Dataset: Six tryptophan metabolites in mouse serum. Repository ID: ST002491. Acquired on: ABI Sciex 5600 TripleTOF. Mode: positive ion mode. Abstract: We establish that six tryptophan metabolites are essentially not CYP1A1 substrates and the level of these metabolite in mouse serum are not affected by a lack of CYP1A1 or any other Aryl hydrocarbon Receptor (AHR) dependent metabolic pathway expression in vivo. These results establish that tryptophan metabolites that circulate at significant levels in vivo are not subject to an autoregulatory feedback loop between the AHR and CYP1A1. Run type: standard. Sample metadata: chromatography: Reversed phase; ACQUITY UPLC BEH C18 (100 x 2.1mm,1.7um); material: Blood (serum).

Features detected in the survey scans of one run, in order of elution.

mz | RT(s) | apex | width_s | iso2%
526.2932 | 820 | 2.4e4 | 36 | 11
744.5544 | 820 | 1.3e4 | 69 | -
772.5519 | 820 | 6.8e3 | 36 | -
793.5858 | 820 | 4.5e3 | 43 | -
740.4362 | 820 | 2.6e3 | 38 | -
548.2763 | 820 | 2.6e3 | 36 | -
817.5790 | 820 | 2.3e3 | 21 | -
789.5482 | 820 | 2.3e3 | 64 | -
802.5734 | 820 | 2.2e3 | 10 | -
590.3219 | 820 | 2.0e3 | 40 | -
795.5714 | 820 | 1.9e3 | 50 | -
411.2647 | 820 | 1.8e3 | 112 | -
385.2740 | 820 | 1.7e3 | 26 | -
520.3401 | 822 | 1.5e4 | 38 | -
544.3400 | 822 | 7.7e3 | 36 | -
952.5413 | 822 | 2.9e3 | 29 | -
966.5233 | 822 | 2.7e3 | 57 | -
813.5380 | 822 | 2.6e3 | 21 | -
419.7486 | 822 | 2.1e3 | 74 | -
756.1476 | 822 | 1.7e3 | 45 | -
782.5698 | 825 | 3.6e5 | 74 | -
369.3523 | 825 | 5.8e4 | 145 | -
502.2927 | 825 | 1.3e4 | 31 | -
478.2936 | 825 | 7.6e3 | 17 | -
851.5861 | 825 | 2.6e3 | 36 | -
523.3593 | 825 | 2.1e3 | 57 | -
748.5284 | 827 | 6.4e3 | 74 | -
774.5634 | 827 | 4.4e3 | 81 | -
773.5540 | 827 | 3.4e3 | 31 | -
858.5970 | 827 | 2.8e3 | 64 | -
821.5829 | 827 | 1.8e3 | 24 | -
746.4280 | 827 | 1.7e3 | 26 | -
391.2828 | 827 | 1.6e3 | 126 | -
868.5283 | 827 | 1.6e3 | 12 | -
783.5732 | 829 | 3.5e5 | 52 | -
790.5588 | 829 | 2.5e4 | 38 | -
636.3869 | 829 | 6.9e3 | 31 | -
716.5222 | 829 | 5.6e3 | 88 | -
786.5844 | 829 | 2.8e3 | 52 | -
788.5490 | 829 | 2.8e3 | 83 | -
638.4037 | 829 | 1.9e3 | 24 | -
967.5193 | 829 | 1.6e3 | 36 | -
622.4095 | 829 | 1.6e3 | 59 | -
770.5694 | 832 | 6.8e3 | 93 | -
935.5327 | 832 | 3.3e3 | 59 | -
718.4300 | 832 | 2.6e3 | 38 | -
581.3636 | 832 | 2.5e3 | 19 | -
892.5885 | 832 | 2.2e3 | 67 | -
780.0754 | 832 | 2.1e3 | 10 | -
842.5854 | 832 | 1.6e3 | 17 | -
932.5110 | 832 | 1.6e3 | 26 | -
798.5624 | 834 | 3.1e3 | 147 | -
876.5290 | 834 | 2.2e3 | 21 | -
792.5764 | 836 | 9.5e3 | 88 | -
717.5256 | 836 | 2.5e3 | 95 | -
844.5388 | 836 | 1.7e3 | 29 | -
859.5995 | 836 | 1.6e3 | 62 | -
658.3679 | 839 | 2.1e3 | 14 | -
820.5318 | 839 | 2.1e3 | 69 | -
780.0887 | 839 | 1.7e3 | 24 | -
865.5755 | 839 | 1.6e3 | 40 | -
956.5125 | 839 | 1.6e3 | 50 | -
778.5369 | 841 | 2.6e4 | 62 | -
934.5294 | 841 | 5.8e3 | 59 | -
522.3550 | 841 | 5.7e3 | 45 | -
650.4048 | 841 | 3.7e3 | 43 | -
704.4141 | 841 | 2.9e3 | 52 | -
814.5694 | 841 | 2.9e3 | 24 | -
873.5537 | 841 | 2.4e3 | 19 | -
852.5973 | 841 | 2.0e3 | 33 | -
862.5102 | 841 | 2.0e3 | 69 | -
906.5693 | 841 | 1.6e3 | 57 | -
756.5543 | 844 | 1.3e5 | 59 | -
580.3611 | 844 | 6.8e3 | 10 | -
771.5737 | 844 | 3.5e3 | 71 | -
731.6063 | 844 | 3.1e3 | 69 | -
546.3562 | 844 | 2.5e3 | 45 | -
662.4035 | 844 | 2.1e3 | 40 | -
776.5759 | 844 | 2.0e3 | 86 | -
936.5401 | 844 | 1.9e3 | 81 | -
602.3440 | 844 | 1.7e3 | 10 | -
826.5878 | 844 | 1.7e3 | 43 | -
777.5727 | 844 | 1.6e3 | 24 | -
766.5712 | 846 | 7.1e3 | 55 | -
676.4193 | 846 | 6.0e3 | 24 | -
847.5508 | 846 | 3.0e3 | 57 | -
874.5810 | 846 | 2.8e3 | 105 | -
476.3124 | 846 | 2.0e3 | 86 | -
817.5687 | 846 | 2.0e3 | 33 | -
884.4907 | 846 | 1.6e3 | 33 | -
896.5527 | 846 | 1.6e3 | 31 | -
779.5407 | 848 | 1.2e4 | 67 | -
624.3870 | 848 | 3.1e3 | 14 | -
270.2795 | 848 | 2.6e3 | 12 | -
916.5197 | 848 | 2.1e3 | 62 | -
802.5928 | 848 | 1.9e3 | 24 | -
566.4518 | 848 | 1.8e3 | 12 | -
768.5783 | 848 | 1.7e3 | 24 | -
650.4364 | 848 | 1.7e3 | 31 | -
365.1368 | 851 | 4.8e3 | 12 | -
606.3766 | 851 | 4.3e3 | 10 | -
857.5816 | 851 | 1.9e3 | 62 | -
864.5692 | 851 | 1.9e3 | 12 | -
284.2949 | 853 | 1.8e3 | 12 | -
875.5823 | 853 | 1.7e3 | 112 | -
842.5764 | 853 | 1.6e3 | 76 | -
355.2245 | 855 | 8.2e3 | 7 | -
846.5462 | 855 | 4.6e3 | 62 | -
620.3922 | 855 | 2.4e3 | 26 | -
854.5688 | 858 | 1.1e4 | 74 | -
767.5756 | 858 | 3.3e3 | 76 | -
594.3770 | 858 | 3.3e3 | 40 | -
850.5819 | 858 | 2.8e3 | 116 | -
698.3996 | 858 | 2.4e3 | 21 | -
677.4201 | 858 | 2.4e3 | 40 | -
903.5426 | 858 | 2.3e3 | 88 | -
744.4446 | 858 | 2.0e3 | 64 | -
898.5801 | 858 | 1.9e3 | 21 | -
122.0961 | 858 | 1.8e3 | 261 | -
818.5878 | 860 | 9.1e3 | 176 | -
864.5819 | 860 | 2.3e3 | 26 | -
480.3084 | 860 | 2.3e3 | 31 | -
335.1256 | 863 | 1.7e4 | 7 | -
313.1434 | 863 | 1.1e4 | 7 | -
313.2360 | 863 | 1.8e3 | 7 | -
399.2516 | 865 | 7.6e4 | 7 | -
421.2332 | 865 | 2.9e4 | 7 | -
636.3885 | 865 | 4.1e3 | 17 | -
855.5722 | 867 | 6.0e3 | 83 | -
658.3714 | 867 | 1.8e3 | 12 | -
872.5575 | 870 | 2.3e3 | 45 | -
796.5446 | 870 | 2.0e3 | 24 | -
812.5409 | 872 | 5.8e3 | 62 | -
860.5230 | 872 | 1.6e3 | 21 | -
580.3612 | 874 | 3.7e3 | 19 | -
904.5520 | 874 | 2.1e3 | 71 | -
884.5152 | 874 | 1.9e3 | 52 | -
301.1417 | 874 | 1.9e3 | 10 | -
654.4339 | 874 | 1.8e3 | 48 | -
742.5749 | 874 | 1.7e3 | 69 | -
371.1021 | 879 | 6.5e3 | 10 | 27
802.5371 | 879 | 5.7e3 | 50 | -
469.1863 | 879 | 2.9e3 | 10 | -
864.5725 | 879 | 2.5e3 | 48 | -
662.4386 | 879 | 1.7e3 | 14 | -
924.5203 | 879 | 1.6e3 | 67 | -
768.4624 | 879 | 1.6e3 | 55 | -
554.1773 | 882 | 2.7e3 | 17 | -
856.5785 | 884 | 3.2e3 | 93 | -
676.4188 | 893 | 4.0e3 | 17 | -
716.4489 | 893 | 2.4e3 | 48 | -
867.5799 | 893 | 1.8e3 | 14 | -
902.5391 | 896 | 4.0e3 | 102 | -
752.5207 | 896 | 3.1e3 | 48 | -
650.4384 | 896 | 2.3e3 | 29 | -
879.5453 | 896 | 1.9e3 | 50 | -
606.3789 | 901 | 1.8e3 | 10 | -
766.5751 | 903 | 2.6e3 | 19 | -
888.5572 | 903 | 2.3e3 | 52 | -
731.5420 | 905 | 8.4e3 | 50 | -
740.5227 | 905 | 5.2e3 | 90 | -
284.2954 | 905 | 4.8e3 | 14 | -
813.5447 | 905 | 3.1e3 | 69 | -
717.5593 | 905 | 1.9e3 | 19 | -
878.5431 | 910 | 3.9e3 | 48 | -
445.3682 | 910 | 2.8e3 | 45 | -
662.4382 | 910 | 2.1e3 | 38 | -
886.5115 | 910 | 2.1e3 | 21 | -
839.5485 | 910 | 1.7e3 | 24 | -
751.5724 | 910 | 1.7e3 | 48 | -
796.5770 | 910 | 1.6e3 | 55 | -
784.4803 | 910 | 1.6e3 | 36 | -
730.5389 | 912 | 1.6e4 | 57 | -
664.4193 | 912 | 2.7e3 | 69 | -
730.5931 | 912 | 2.7e3 | 55 | -
356.2943 | 912 | 2.1e3 | 45 | -
608.4658 | 915 | 3.2e3 | 29 | -
900.5236 | 915 | 1.9e3 | 100 | -
433.2494 | 915 | 1.9e3 | 43 | -
895.6073 | 915 | 1.9e3 | 55 | -
762.5924 | 915 | 1.6e3 | 21 | -
741.5270 | 917 | 3.0e3 | 83 | -
901.5240 | 917 | 1.9e3 | 57 | -
890.5227 | 920 | 2.4e3 | 64 | -
944.5513 | 920 | 1.6e3 | 12 | -
729.5910 | 922 | 6.6e3 | 45 | -
886.5273 | 922 | 2.9e3 | 43 | -
845.5346 | 922 | 2.4e3 | 40 | -
962.5605 | 922 | 2.1e3 | 52 | -
716.5586 | 922 | 1.7e3 | 26 | -
609.4715 | 922 | 1.7e3 | 21 | -
801.5795 | 922 | 1.6e3 | 43 | -
894.6018 | 924 | 3.3e3 | 50 | -
866.5777 | 924 | 3.0e3 | 59 | -
864.5618 | 924 | 3.0e3 | 26 | -
733.5564 | 924 | 2.6e3 | 116 | -
834.5296 | 924 | 2.6e3 | 43 | -
766.5401 | 927 | 5.8e3 | 100 | -
824.5718 | 927 | 3.6e3 | 145 | -
850.5908 | 927 | 3.1e3 | 48 | -
